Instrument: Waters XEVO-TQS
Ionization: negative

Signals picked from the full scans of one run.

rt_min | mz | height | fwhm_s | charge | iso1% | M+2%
18.95 | 297.434 | 4.1e6 | 18 | - | - | -
18.95 | 137.768 | 3.9e6 | 45 | - | - | -
18.95 | 276.692 | 3.6e6 | 26 | - | - | -
18.95 | 142.698 | 3.5e6 | 16 | - | - | -
18.95 | 326.241 | 3.4e6 | 24 | - | - | -
18.99 | 170.676 | 4.5e6 | 261 | - | - | -
18.99 | 269.394 | 4.1e6 | 61 | - | - | -
19.03 | 143.402 | 3.6e6 | 55 | - | - | -
19.08 | 274.516 | 3.6e6 | 26 | - | - | -
19.12 | 198.717 | 4.3e6 | 95 | - | - | -
19.12 | 241.994 | 3.9e6 | 87 | - | - | -
19.17 | 220.740 | 4.0e6 | 34 | - | - | -
19.17 | 242.378 | 3.5e6 | 21 | - | - | -
19.17 | 269.458 | 3.4e6 | 24 | - | - | -
19.17 | 326.369 | 3.2e6 | 37 | - | - | -
19.17 | 154.606 | 3.1e6 | 37 | - | - | -
19.17 | 280.661 | 2.9e6 | 18 | - | - | -
19.21 | 226.886 | 4.3e6 | 213 | - | - | -
19.21 | 140.969 | 3.5e6 | 24 | - | - | -
19.25 | 150.765 | 4.1e6 | 58 | - | - | -
19.25 | 280.725 | 3.7e6 | 71 | - | - | -
19.25 | 311.646 | 3.2e6 | 21 | - | - | -
19.30 | 241.802 | 4.1e6 | 37 | - | - | -
19.30 | 310.493 | 3.9e6 | 26 | - | - | -
19.30 | 337.060 | 3.8e6 | 47 | - | - | -
19.30 | 267.986 | 3.2e6 | 26 | - | - | -
19.34 | 235.080 | 3.6e6 | 24 | - | - | -
19.38 | 155.182 | 4.5e6 | 29 | - | - | -
19.38 | 169.267 | 4.2e6 | 45 | - | - | -
19.38 | 264.657 | 3.9e6 | 16 | - | - | -
19.38 | 158.832 | 3.8e6 | 90 | - | - | -
19.38 | 158.639 | 3.5e6 | 18 | - | - | -
19.43 | 288.664 | 4.1e6 | 53 | - | - | -
19.43 | 213.249 | 3.7e6 | 53 | - | - | -
19.43 | 212.929 | 3.6e6 | 32 | - | - | -
19.47 | 116.448 | 4.0e6 | 95 | - | - | -
19.47 | 213.121 | 3.8e6 | 76 | - | - | -
19.47 | 213.313 | 3.1e6 | 37 | - | - | -
19.52 | 94.808 | 3.1e6 | 26 | - | - | -
19.56 | 226.822 | 4.1e6 | 29 | - | - | -
